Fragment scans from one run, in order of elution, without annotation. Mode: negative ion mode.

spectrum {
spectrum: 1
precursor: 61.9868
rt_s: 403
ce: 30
          ProductMz  relative abundance
---------------------------------------
             61.987                 100
}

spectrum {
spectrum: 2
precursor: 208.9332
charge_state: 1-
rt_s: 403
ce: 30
          ProductMz  relative abundance
---------------------------------------
            105.921                  80
            117.120                  72
            142.997                  96
            172.956                 100
}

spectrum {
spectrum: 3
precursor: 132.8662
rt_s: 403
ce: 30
          ProductMz  relative abundance
---------------------------------------
            132.866                 100
            132.891                   1
}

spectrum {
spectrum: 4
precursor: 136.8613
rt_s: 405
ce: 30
          ProductMz  relative abundance
---------------------------------------
             56.005                   1
             56.250                   2
             63.736                   1
             85.348                   2
             92.918                   3
             94.495                   1
            136.861                 100
}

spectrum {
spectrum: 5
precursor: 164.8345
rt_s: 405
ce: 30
          ProductMz  relative abundance
---------------------------------------
            121.028                   3
            164.835                 100
}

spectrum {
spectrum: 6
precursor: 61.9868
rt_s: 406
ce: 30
          ProductMz  relative abundance
---------------------------------------
             61.987                 100
}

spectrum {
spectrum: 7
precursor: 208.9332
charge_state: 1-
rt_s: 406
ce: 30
          ProductMz  relative abundance
---------------------------------------
             50.829                  53
             97.456                  63
            134.209                  61
            164.850                  71
            172.956                 100
            201.548                  75
}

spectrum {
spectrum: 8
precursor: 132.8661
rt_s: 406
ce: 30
          ProductMz  relative abundance
---------------------------------------
            132.866                 100
            132.891                   1
}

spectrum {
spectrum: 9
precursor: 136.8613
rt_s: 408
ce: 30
          ProductMz  relative abundance
---------------------------------------
             56.679                   1
             61.568                   1
             79.716                   2
             92.918                   6
            108.898                   3
            136.861                 100
}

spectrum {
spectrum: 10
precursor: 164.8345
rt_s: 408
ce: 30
          ProductMz  relative abundance
---------------------------------------
            164.801                   1
            164.835                 100
}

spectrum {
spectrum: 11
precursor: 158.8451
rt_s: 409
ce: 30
          ProductMz  relative abundance
---------------------------------------
            136.956                   1
            158.845                 100
}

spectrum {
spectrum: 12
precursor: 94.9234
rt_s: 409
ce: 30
          ProductMz  relative abundance
---------------------------------------
             61.058                   7
             76.968                  47
             94.923                 100
}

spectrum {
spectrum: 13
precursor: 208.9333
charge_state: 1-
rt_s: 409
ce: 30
          ProductMz  relative abundance
---------------------------------------
             74.040                   8
             92.926                 100
            199.103                  28
}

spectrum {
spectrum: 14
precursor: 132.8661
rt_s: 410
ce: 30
          ProductMz  relative abundance
---------------------------------------
            112.645                   1
            129.307                   1
            132.866                 100
}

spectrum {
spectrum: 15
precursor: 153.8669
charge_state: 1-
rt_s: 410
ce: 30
          ProductMz  relative abundance
---------------------------------------
            153.867                 100
            153.888                   1
}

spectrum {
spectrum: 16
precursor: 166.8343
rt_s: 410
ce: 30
          ProductMz  relative abundance
---------------------------------------
             77.014                   1
             92.926                   1
             96.866                   1
            166.833                 100
}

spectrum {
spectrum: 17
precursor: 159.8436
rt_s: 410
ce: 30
          ProductMz  relative abundance
---------------------------------------
             51.706                   1
             58.034                   2
             67.725                   1
            102.751                   2
            126.691                   1
            154.342                   1
            159.843                 100
}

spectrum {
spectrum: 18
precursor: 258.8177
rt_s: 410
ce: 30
          ProductMz  relative abundance
---------------------------------------
            200.278                   3
            220.844                  51
            222.841                 100
}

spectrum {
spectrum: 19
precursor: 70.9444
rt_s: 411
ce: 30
          ProductMz  relative abundance
---------------------------------------
             56.235                 100
             63.570                 100
}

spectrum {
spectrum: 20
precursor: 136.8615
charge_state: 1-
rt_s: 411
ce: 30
          ProductMz  relative abundance
---------------------------------------
             57.814                   2
             87.210                   2
            136.861                 100
}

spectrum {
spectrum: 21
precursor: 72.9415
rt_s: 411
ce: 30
          ProductMz  relative abundance
---------------------------------------
             60.112                 100
             63.839                 100
}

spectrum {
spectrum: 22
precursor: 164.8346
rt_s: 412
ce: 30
          ProductMz  relative abundance
---------------------------------------
            164.835                 100
            164.870                   1
}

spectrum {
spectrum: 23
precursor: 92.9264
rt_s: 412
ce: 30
          ProductMz  relative abundance
---------------------------------------
             54.615                   3
             67.981                   4
             70.233                   4
             87.217                   3
             92.926                 100
}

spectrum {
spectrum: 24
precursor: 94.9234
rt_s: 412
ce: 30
          ProductMz  relative abundance
---------------------------------------
             67.045                   6
             72.092                   5
             76.968                   7
             94.923                 100
}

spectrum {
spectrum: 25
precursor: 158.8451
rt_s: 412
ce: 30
          ProductMz  relative abundance
---------------------------------------
             76.403                   1
            141.949                   1
            158.845                 100
}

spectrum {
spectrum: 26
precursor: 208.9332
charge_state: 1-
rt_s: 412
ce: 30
          ProductMz  relative abundance
---------------------------------------
             91.004                  69
             92.926                  75
             93.858                  61
            102.130                  65
            154.946                 100
            172.956                  90
}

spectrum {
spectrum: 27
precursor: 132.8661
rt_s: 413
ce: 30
          ProductMz  relative abundance
---------------------------------------
            132.866                 100
            132.898                   4
}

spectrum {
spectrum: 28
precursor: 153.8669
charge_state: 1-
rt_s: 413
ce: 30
          ProductMz  relative abundance
---------------------------------------
            153.867                 100
            153.897                   1
}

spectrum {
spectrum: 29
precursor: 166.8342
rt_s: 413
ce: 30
          ProductMz  relative abundance
---------------------------------------
            143.138                   1
            166.833                 100
}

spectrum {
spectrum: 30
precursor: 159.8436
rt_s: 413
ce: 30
          ProductMz  relative abundance
---------------------------------------
             54.291                   3
             57.426                   2
             60.367                   2
             63.819                   2
             70.192                   2
            157.500                   3
            159.844                 100
}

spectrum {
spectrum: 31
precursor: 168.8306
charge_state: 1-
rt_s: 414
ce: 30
          ProductMz  relative abundance
---------------------------------------
             51.683                   2
             60.165                   2
             61.024                   2
             74.779                   2
             94.923                   2
            168.831                 100
}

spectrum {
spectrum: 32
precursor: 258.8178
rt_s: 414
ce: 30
          ProductMz  relative abundance
---------------------------------------
            220.844                  45
            222.841                 100
            258.818                   6
}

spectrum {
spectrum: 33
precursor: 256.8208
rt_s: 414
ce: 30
          ProductMz  relative abundance
---------------------------------------
            220.844                 100
            256.820                   4
}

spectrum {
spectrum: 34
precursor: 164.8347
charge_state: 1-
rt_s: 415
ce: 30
          ProductMz  relative abundance
---------------------------------------
            164.835                 100
            164.869                   1
}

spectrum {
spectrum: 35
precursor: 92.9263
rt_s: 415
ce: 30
          ProductMz  relative abundance
---------------------------------------
             54.579                   3
             61.765                   3
             69.739                   4
             92.926                 100
}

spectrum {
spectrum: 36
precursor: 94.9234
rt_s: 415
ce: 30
          ProductMz  relative abundance
---------------------------------------
             65.070                   4
             76.968                   7
             94.923                 100
}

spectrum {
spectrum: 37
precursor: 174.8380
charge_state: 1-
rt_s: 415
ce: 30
          ProductMz  relative abundance
---------------------------------------
            101.728                   2
            107.425                   3
            116.927                   6
            146.960                   4
            174.839                 100
}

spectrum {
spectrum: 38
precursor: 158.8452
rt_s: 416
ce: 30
          ProductMz  relative abundance
---------------------------------------
             67.073                   1
             93.970                   1
             96.878                   1
            158.845                 100
}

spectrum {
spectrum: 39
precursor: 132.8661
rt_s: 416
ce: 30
          ProductMz  relative abundance
---------------------------------------
             52.127                   1
             54.747                   1
             65.839                   1
             71.635                   1
             71.652                   1
             84.657                   1
            132.866                 100
}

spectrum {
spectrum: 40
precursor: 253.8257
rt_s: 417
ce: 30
          ProductMz  relative abundance
---------------------------------------
            217.849                 100
            253.825                   2
}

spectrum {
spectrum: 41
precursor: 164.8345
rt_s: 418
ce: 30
          ProductMz  relative abundance
---------------------------------------
            121.028                   1
            164.835                 100
}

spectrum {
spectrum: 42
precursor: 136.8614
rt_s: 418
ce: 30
          ProductMz  relative abundance
---------------------------------------
             61.975                   2
             92.918                   2
            131.897                   2
            136.861                 100
}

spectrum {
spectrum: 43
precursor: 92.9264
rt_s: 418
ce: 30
          ProductMz  relative abundance
---------------------------------------
             83.704                   6
             92.926                 100
}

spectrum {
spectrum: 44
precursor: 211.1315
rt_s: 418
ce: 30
          ProductMz  relative abundance
---------------------------------------
             73.014                  12
             74.020                   7
             75.029                  11
             76.036                  15
             94.924                   3
            119.067                   2
            120.074                  38
            121.080                  30
            149.109                  13
            167.142                  15
            193.099                   2
            211.131                 100
}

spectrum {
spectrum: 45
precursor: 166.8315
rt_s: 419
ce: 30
          ProductMz  relative abundance
---------------------------------------
             59.076                   2
            136.066                   2
            166.832                 100
}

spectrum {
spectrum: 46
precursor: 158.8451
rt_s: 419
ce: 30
          ProductMz  relative abundance
---------------------------------------
             59.280                   1
             59.928                   1
             71.676                   1
            105.534                   1
            111.894                   1
            119.630                   1
            158.845                 100
}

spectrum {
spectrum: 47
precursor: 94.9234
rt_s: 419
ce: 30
          ProductMz  relative abundance
---------------------------------------
             76.969                  95
             94.923                 100
}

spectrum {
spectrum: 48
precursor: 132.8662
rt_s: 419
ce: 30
          ProductMz  relative abundance
---------------------------------------
             95.083                   1
            128.831                   1
            132.866                 100
}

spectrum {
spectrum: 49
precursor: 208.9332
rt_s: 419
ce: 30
          ProductMz  relative abundance
---------------------------------------
             52.775                  92
             59.773                  89
             60.394                  80
             86.815                  87
             92.154                 100
}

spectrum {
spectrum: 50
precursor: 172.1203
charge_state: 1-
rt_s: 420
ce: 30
          ProductMz  relative abundance
---------------------------------------
             73.014                  35
            128.877                   7
            154.087                 100
            154.946                   9
            172.120                  94
}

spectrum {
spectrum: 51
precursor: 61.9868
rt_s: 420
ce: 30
          ProductMz  relative abundance
---------------------------------------
             61.987                 100
}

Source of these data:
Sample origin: Homo sapiens
Instrument: Thermo Q Exactive Plus Orbitrap
Preparation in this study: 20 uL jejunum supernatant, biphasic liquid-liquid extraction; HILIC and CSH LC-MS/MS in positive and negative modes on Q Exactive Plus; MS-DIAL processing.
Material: jejunum lumen supernatant
Method: HILIC, negative mode
Time: time point 1
This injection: factor: Time point 1
Data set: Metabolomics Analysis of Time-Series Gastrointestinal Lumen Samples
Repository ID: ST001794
